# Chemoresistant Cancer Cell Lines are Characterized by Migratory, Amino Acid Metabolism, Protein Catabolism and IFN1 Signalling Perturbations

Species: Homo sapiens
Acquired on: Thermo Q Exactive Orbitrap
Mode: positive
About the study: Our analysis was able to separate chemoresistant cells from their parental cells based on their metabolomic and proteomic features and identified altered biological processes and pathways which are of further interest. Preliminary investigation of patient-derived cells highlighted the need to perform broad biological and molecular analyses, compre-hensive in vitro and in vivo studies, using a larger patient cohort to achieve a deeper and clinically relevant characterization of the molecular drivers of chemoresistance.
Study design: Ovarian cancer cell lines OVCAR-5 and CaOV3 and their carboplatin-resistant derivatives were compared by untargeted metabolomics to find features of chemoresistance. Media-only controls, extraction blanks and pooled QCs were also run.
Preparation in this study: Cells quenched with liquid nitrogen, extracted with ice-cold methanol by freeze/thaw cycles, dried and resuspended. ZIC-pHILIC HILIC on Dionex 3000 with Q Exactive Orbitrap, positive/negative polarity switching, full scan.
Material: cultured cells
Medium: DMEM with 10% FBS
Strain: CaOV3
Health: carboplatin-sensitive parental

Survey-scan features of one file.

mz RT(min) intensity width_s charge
382.3001 3.67 1.0e6 12 -
272.1856 3.69 4.8e6 11 -
426.2983 3.69 3.3e6 30 -
508.3764 3.69 2.0e6 34 -
288.2536 3.70 5.9e6 32 -
163.0755 3.70 2.1e6 12 -
801.6185 3.70 2.0e6 11 -
158.0814 3.70 1.7e6 20 -
345.1849 3.70 1.6e6 39 -
451.3599 3.70 1.6e6 10 -
587.5429 3.70 1.4e6 12 -
774.5991 3.72 3.2e6 50 -
517.3312 3.72 2.2e6 12 -
268.2122 3.72 2.1e6 13 -
229.1987 3.72 1.1e6 5 -
747.6106 3.73 4.7e6 42 -
289.2558 3.73 2.5e6 14 -
730.5992 3.73 1.6e6 5 -
103.2599 3.73 1.6e6 24 -
239.1277 3.75 4.3e6 13 -
434.3388 3.75 3.9e6 32 -
106.5884 3.75 2.4e6 27 -
272.1316 3.75 2.4e6 14 -
90.2905 3.75 1.0e6 25 -
712.5840 3.76 1.4e6 5 -
716.6121 3.78 3.5e6 38 -
133.0860 3.78 2.6e6 9 -
192.8882 3.78 2.3e6 48 -
766.5769 3.78 1.4e6 10 -
353.2665 3.79 4.4e6 46 -
85.0260 3.79 4.1e6 36 -
562.4499 3.79 3.6e6 7 -
145.1223 3.79 1.8e6 9 -
438.2972 3.79 1.7e6 10 -
146.9864 3.79 1.7e6 4 -
438.3584 3.79 1.6e6 13 -
327.8470 3.79 9.8e5 5 -
228.1958 3.81 6.4e6 18 -
412.3423 3.81 5.4e6 22 -
85.0290 3.81 4.2e6 33 -
420.3320 3.81 2.2e6 14 -
466.3291 3.81 2.1e6 24 -
89.0597 3.81 2.1e6 6 -
121.9662 3.81 1.7e6 28 -
546.3553 3.81 1.6e6 17 -
697.5417 3.81 1.5e6 14 -
151.0967 3.82 6.6e6 10 -
403.3052 3.82 3.1e6 13 -
177.0741 3.82 2.9e6 14 -
691.1858 3.82 2.0e6 8 -
840.6421 3.82 1.7e6 19 -
146.9860 3.82 1.6e6 14 -
114.0373 3.84 4.2e6 14 -
186.1126 3.84 3.5e6 14 -
194.8864 3.84 2.6e6 31 -
397.3145 3.84 1.6e6 19 -
87.1758 3.84 1.6e6 12 -
785.6539 3.84 1.1e6 9 -
209.1644 3.85 1.9e6 11 -
315.1746 3.85 1.9e6 40 -
354.3362 3.85 1.2e6 9 -
686.2311 3.87 4.9e6 8 1
91.0547 3.87 4.8e6 15 -
480.3451 3.87 3.1e6 27 -
380.1635 3.87 3.1e6 9 -
163.1329 3.87 2.8e6 11 -
773.6255 3.87 2.6e6 33 -
413.3458 3.87 2.0e6 23 -
91.0517 3.87 1.8e6 35 -
105.9537 3.88 4.3e6 15 -
200.1648 3.88 9.3e5 12 -
251.1854 3.90 5.3e6 14 -
149.0598 3.90 3.1e6 9 -
480.3097 3.90 2.7e6 31 -
403.3504 3.90 1.8e6 24 -
408.3244 3.90 1.6e6 18 -
435.3425 3.90 1.1e6 14 -
147.9837 3.91 5.0e6 25 -
815.6325 3.91 4.1e6 61 -
211.0966 3.91 3.3e6 11 -
520.3392 3.91 2.9e6 25 -
338.1052 3.91 2.2e6 14 -
307.1111 3.91 2.2e6 12 -
227.1641 3.91 1.4e6 8 -
92.0581 3.91 1.3e6 17 -
497.3438 3.93 4.7e6 25 -
87.5113 3.93 2.7e6 5 -
450.3240 3.93 1.7e6 23 -
189.0694 3.93 1.1e6 6 -
396.3111 3.94 5.3e6 24 -
495.3280 3.94 3.1e6 21 -
236.9164 3.94 2.3e6 46 -
436.3532 3.94 1.3e6 12 -
711.5733 3.94 1.2e6 7 -
100.0846 3.94 1.1e6 24 -
400.2452 3.96 2.1e6 6 -
358.2955 3.96 1.7e6 21 -
676.5442 3.96 1.6e6 14 -
833.5873 3.96 1.5e6 11 -
184.0743 3.96 1.1e6 15 -
442.3529 3.96 9.2e5 9 -
283.8189 3.97 2.4e6 53 -
281.8205 3.97 1.5e6 29 -
468.3082 3.99 3.9e6 20 1
692.5568 4.00 1.2e6 10 -
384.3113 4.00 1.0e6 17 -
87.5112 4.02 2.1e6 8 -
530.4229 4.02 2.0e6 15 -
711.3795 4.02 1.8e6 15 -
323.8505 4.02 1.7e6 43 -
415.3613 4.02 1.5e6 12 -
816.6424 4.02 1.4e6 6 -
374.3168 4.03 4.8e6 24 -
441.3762 4.03 1.7e6 11 -
773.5802 4.03 1.5e6 10 -
416.7794 4.03 1.3e6 6 -
309.1081 4.03 9.9e5 20 -
328.8422 4.05 2.4e6 52 -
216.1958 4.05 2.3e6 16 -
593.6416 4.05 2.0e6 47 -
476.3059 4.05 1.4e6 10 -
506.4217 4.05 1.0e6 7 -
226.1801 4.06 3.5e6 27 -
744.5456 4.06 3.1e6 26 -
412.7815 4.06 9.3e5 5 -
504.7096 4.08 6.0e6 29 -
696.5378 4.08 5.7e6 26 -
290.2691 4.08 1.6e6 21 -
746.5567 4.09 2.1e6 8 -
410.3263 4.09 1.8e6 16 -
372.7508 4.09 1.2e6 22 -
680.5157 4.11 5.9e6 25 -
747.6157 4.11 5.1e6 55 -
288.2897 4.11 3.8e6 39 -
432.2807 4.11 2.2e6 12 -
356.2793 4.11 9.9e5 11 -
342.2637 4.12 2.0e6 16 -
591.6435 4.12 1.8e6 23 -
664.4594 4.12 1.1e6 13 -
245.1943 4.12 1.0e6 13 -
841.3363 4.12 9.9e5 20 -
752.5547 4.14 1.3e6 16 -
589.6458 4.14 1.2e6 19 -
697.5406 4.15 2.3e6 22 -
87.5114 4.15 2.0e6 6 -
748.5249 4.15 9.3e5 20 -
417.7743 4.17 3.4e6 25 -
500.7132 4.17 3.1e6 28 -
388.2539 4.17 2.6e6 12 -
595.6405 4.17 1.3e6 15 -
710.3836 4.17 1.3e6 17 -
588.4911 4.18 2.6e6 30 -
285.8170 4.18 1.0e6 18 -
210.1700 4.20 1.1e6 5 -
502.7115 4.21 6.8e6 24 1
193.1435 4.23 1.7e6 8 -
772.5785 4.23 1.6e6 5 -
265.1118 4.23 1.6e6 15 -
244.1907 4.26 6.0e6 25 -
135.1017 4.26 2.9e6 7 -
344.2281 4.27 2.8e6 10 -
506.7079 4.27 2.5e6 41 -
745.5491 4.27 1.6e6 8 -
448.3444 4.29 3.7e6 21 -
453.3715 4.29 1.9e6 8 -
835.6028 4.30 1.0e6 44 -
353.0477 4.32 1.8e6 25 -
766.5336 4.32 1.0e6 17 -
413.3069 4.33 4.1e6 17 1
475.3253 4.33 2.9e6 5 -
316.2482 4.33 2.8e6 9 1
429.3373 4.33 1.7e6 8 -
447.3477 4.33 1.1e6 12 -
533.3258 4.33 9.4e5 8 -
279.1707 4.33 9.2e5 4 -
430.3337 4.35 5.6e6 18 1
300.2017 4.35 4.5e6 7 1
149.1326 4.35 2.8e6 22 -
449.3488 4.35 9.6e5 9 -
259.2202 4.36 6.5e6 5 -
245.1855 4.36 2.3e6 7 -
212.1645 4.36 1.4e6 5 -
297.1016 4.36 1.3e6 5 -
412.3111 4.36 1.3e6 16 -
204.1057 4.36 9.3e5 17 -
510.1367 4.38 5.5e6 5 1
616.4273 4.38 5.0e6 4 -
233.1384 4.38 4.9e6 5 -
231.1702 4.38 3.6e6 5 -
279.1343 4.38 3.3e6 5 -
281.1496 4.38 3.1e6 5 -
250.1648 4.38 3.0e6 5 -
288.2172 4.38 2.8e6 5 -
230.1750 4.38 2.7e6 5 -
215.1281 4.38 2.7e6 6 -
263.1391 4.38 2.2e6 3 -
483.3431 4.38 1.9e6 5 -
200.1283 4.38 1.8e6 5 -
222.1126 4.38 1.8e6 4 -
216.1595 4.38 1.7e6 4 -
